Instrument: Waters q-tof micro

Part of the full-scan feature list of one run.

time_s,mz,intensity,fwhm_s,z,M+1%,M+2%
245,738.540,5.1e3,4,-,-,-
245,848.549,1.9e3,2,1,43,-
245,702.537,8.7e3,2,-,-,-
245,714.506,5.6e3,2,-,-,-
245,818.600,4.0e3,6,1,55,-
245,715.579,3.2e3,3,-,-,-
245,808.507,2.4e3,4,-,-,-
245,862.568,2.4e3,2,-,-,-
245,607.394,2.2e3,3,1,50,-
245,719.601,1.3e3,2,-,-,-
245,821.519,2.9e3,4,-,-,-
245,798.538,1.9e3,3,-,-,-
246,715.567,3.6e3,3,-,-,-
246,710.264,2.7e3,3,1,36,-
246,739.544,2.5e3,3,-,-,-
246,605.316,8.0e3,2,1,34,-
246,702.501,5.2e3,2,-,-,-
246,847.541,3.7e3,10,-,-,-
246,861.613,2.6e3,3,-,-,-
246,724.519,2.6e3,6,-,-,-
246,417.159,2.3e3,3,-,-,-
246,607.382,1.3e3,1,-,-,-
246,762.599,5.1e3,3,1,48,-
246,338.342,3.3e3,7,1,27,-
246,714.561,3.1e3,1,-,-,-
246,623.324,1.7e3,3,1,30,-
246,848.533,1.4e3,3,-,-,-
246,708.263,5.6e3,3,1,41,-
246,898.555,3.0e3,5,1,42,-
246,822.525,2.2e3,4,-,-,-
246,897.558,2.1e3,4,-,-,-
246,679.544,1.5e3,1,-,-,-
247,409.383,3.7e3,3,1,36,-
247,818.553,1.7e3,2,-,-,-
247,880.586,8.9e3,6,1,53,22
247,846.538,5.6e3,3,-,-,-
247,786.525,3.1e3,4,-,-,-
247,191.179,2.9e3,2,-,-,-
247,715.541,2.4e3,2,-,-,-
247,688.522,2.1e3,3,1,51,-
247,847.609,1.8e3,2,-,-,-
247,734.581,3.1e3,1,-,-,-
247,551.503,3.8e3,3,-,-,-
247,779.533,3.6e3,2,-,-,-
247,842.579,2.2e3,2,-,-,-
247,860.531,2.1e3,2,1,67,-
247,587.433,1.5e3,1,-,-,-
247,819.599,1.3e3,3,-,-,-
247,814.568,5.3e3,4,1,36,-
247,755.532,3.5e3,3,-,-,-
247,678.544,2.8e3,3,-,-,-
247,822.584,2.7e3,2,-,-,-
247,615.533,2.5e3,4,1,57,-
247,859.524,2.3e3,2,-,-,-
247,702.542,1.9e3,3,-,-,-
247,812.609,1.7e3,2,-,-,-
247,773.566,1.6e3,2,-,-,-
247,861.604,1.6e3,1,-,-,-
248,848.545,1.8e3,3,-,-,-
248,787.525,1.7e3,2,-,-,-
248,875.559,1.5e3,2,-,-,-
248,858.519,1.4e3,3,-,-,-
248,579.527,3.4e3,2,-,-,-
248,842.592,1.6e3,4,-,-,-
248,586.438,6.8e3,3,1,46,-
248,760.516,3.5e3,5,-,-,-
248,813.532,3.0e3,3,-,-,-
248,885.548,2.7e3,3,1,50,-
248,795.589,2.6e3,2,-,-,-
248,798.583,1.6e3,2,-,-,-
249,838.552,8.6e3,4,1,36,-
249,714.508,4.6e3,3,1,51,-
249,676.523,3.5e3,2,1,44,-
249,857.582,2.9e3,3,-,-,-
249,776.577,2.1e3,3,-,-,-
249,796.507,1.5e3,6,-,-,-
249,775.540,1.3e3,3,-,-,-
249,752.554,8.3e3,2,-,-,-
249,786.508,6.2e3,2,1,44,-
249,744.483,4.4e3,2,-,-,-
249,779.593,1.4e3,2,-,-,-
249,623.503,5.8e3,3,1,47,-
249,649.517,5.3e3,4,1,47,-
249,761.519,1.9e3,2,-,-,-
249,935.563,1.3e3,3,-,-,-
250,913.580,1.1e4,3,1,54,-
250,930.608,7.4e3,3,1,48,41
250,925.512,1.3e3,3,-,-,-
250,816.554,6.3e3,3,1,51,21
250,793.546,5.1e3,3,1,18,-
250,341.305,4.1e3,3,1,23,-
250,583.325,2.3e3,3,1,61,-
250,708.467,1.3e3,3,-,-,-
250,645.539,1.3e3,3,1,63,-
251,707.169,4.8e3,2,-,-,-
251,707.030,3.7e3,2,-,-,-
251,862.627,7.8e3,3,1,41,18
251,641.547,1.4e3,4,-,-,-
251,704.636,5.2e3,2,-,-,-
251,705.347,4.2e3,1,1,26,-
251,704.356,2.4e3,2,-,-,-
251,704.501,2.1e3,3,3,165,-
251,264.270,1.4e3,2,-,-,-
251,705.492,2.0e3,2,-,-,-
251,844.618,1.8e3,2,-,-,-
251,703.331,1.4e3,2,-,-,-
251,688.492,1.4e3,5,-,-,-
252,685.564,3.0e3,3,1,35,-
252,846.604,2.5e3,2,1,52,-
252,748.529,1.1e4,6,-,-,-
252,492.478,5.4e3,2,-,-,-
252,493.490,2.4e3,2,-,-,-
252,691.544,1.5e3,3,-,-,-
252,371.264,1.4e3,2,-,-,-
252,885.615,1.8e3,5,-,-,-
252,782.830,1.5e3,1,-,-,-
253,702.502,1.8e3,1,-,-,-
253,782.868,1.6e3,1,-,-,-
253,778.551,1.4e3,2,-,-,-
253,821.576,2.0e3,2,-,-,-
253,793.554,1.6e3,1,-,-,-
253,837.610,6.6e3,4,1,18,-
253,733.620,4.0e3,2,-,-,-
254,734.353,7.3e3,1,-,-,-
254,733.845,3.7e3,2,1,14,-
254,733.353,2.5e3,3,-,-,-
254,758.493,1.5e3,1,-,-,-
254,716.559,1.0e4,6,1,46,-
254,745.555,2.5e3,4,1,33,-
254,768.587,2.2e3,1,-,-,-
254,830.569,1.0e4,4,1,49,-
254,752.526,2.5e3,3,-,-,-
255,759.486,1.5e3,2,-,-,-
255,846.538,1.3e3,2,-,-,-
255,551.505,7.3e3,3,1,42,14
255,536.504,6.9e3,2,-,-,-
255,759.082,4.7e3,2,-,-,-
255,759.230,3.3e3,1,-,-,-
255,339.289,2.1e3,3,-,-,-
255,758.393,1.9e3,1,1,48,58
255,313.274,1.8e3,3,-,-,-
255,1146.317,1.5e3,2,-,-,-
256,742.573,7.8e3,5,1,51,-
256,758.451,1.7e3,2,-,-,-
256,768.577,5.4e3,1,1,37,-
256,763.586,1.9e3,3,-,-,-
256,771.517,8.8e3,3,1,41,15
256,630.554,4.4e3,5,1,21,-
256,906.607,3.0e3,3,1,34,-
256,537.508,2.3e3,2,1,24,-
256,798.532,2.3e3,5,-,-,-
256,805.570,2.1e3,1,-,-,-
256,737.569,1.5e3,2,-,-,-
256,732.615,6.1e3,9,-,-,-
256,744.579,2.2e3,1,-,-,-
257,1133.317,2.3e3,5,1,67,-
257,812.544,4.4e3,3,-,-,-
257,858.599,3.2e3,3,-,-,-
257,856.585,2.8e3,6,-,-,-
257,775.547,2.7e3,3,1,58,-
257,702.548,2.2e3,2,-,-,-
257,806.621,1.5e3,2,-,-,-
257,885.544,1.5e3,2,1,70,-
257,864.562,4.5e3,2,1,34,-
257,661.529,2.8e3,2,-,-,-
257,837.616,2.6e3,1,-,-,-
257,758.483,2.3e3,4,-,-,-
257,1171.828,1.3e3,1,-,-,-
257,714.542,6.3e3,2,-,-,-
257,848.541,2.0e3,4,-,-,-
258,770.510,8.2e3,3,-,-,-
258,796.520,5.7e3,7,1,45,-
258,822.526,3.7e3,3,-,-,-
258,880.588,3.3e3,6,-,-,-
258,837.604,3.0e3,4,-,-,-
258,840.565,2.3e3,3,-,-,-
258,794.573,1.9e3,3,-,-,-
258,1159.324,1.8e3,4,-,-,-
258,805.548,1.4e3,3,-,-,-
258,884.616,6.5e3,2,1,61,22
258,1133.819,3.3e3,4,1,41,-
258,768.591,2.2e3,1,-,-,-
258,726.543,1.7e3,1,-,-,-
258,846.600,9.3e3,3,1,59,17
258,1146.328,2.7e3,4,2,129,-
258,715.544,2.6e3,2,-,-,-
258,1134.308,2.0e3,2,1,32,-
258,899.598,1.9e3,2,1,50,-
258,641.553,1.7e3,2,-,-,-
258,719.544,1.6e3,2,-,-,-
258,839.563,6.3e3,12,-,-,-
258,639.569,2.0e3,3,-,-,-
258,733.990,1.5e3,3,-,-,-
258,732.295,1.4e3,3,-,-,-
258,765.038,1.4e3,4,-,-,-
258,733.618,3.7e3,3,-,-,-
258,789.541,2.0e3,2,-,-,-
258,813.539,2.0e3,3,-,-,-
258,733.994,1.7e3,4,-,-,-
258,1160.331,1.6e3,4,1,39,-
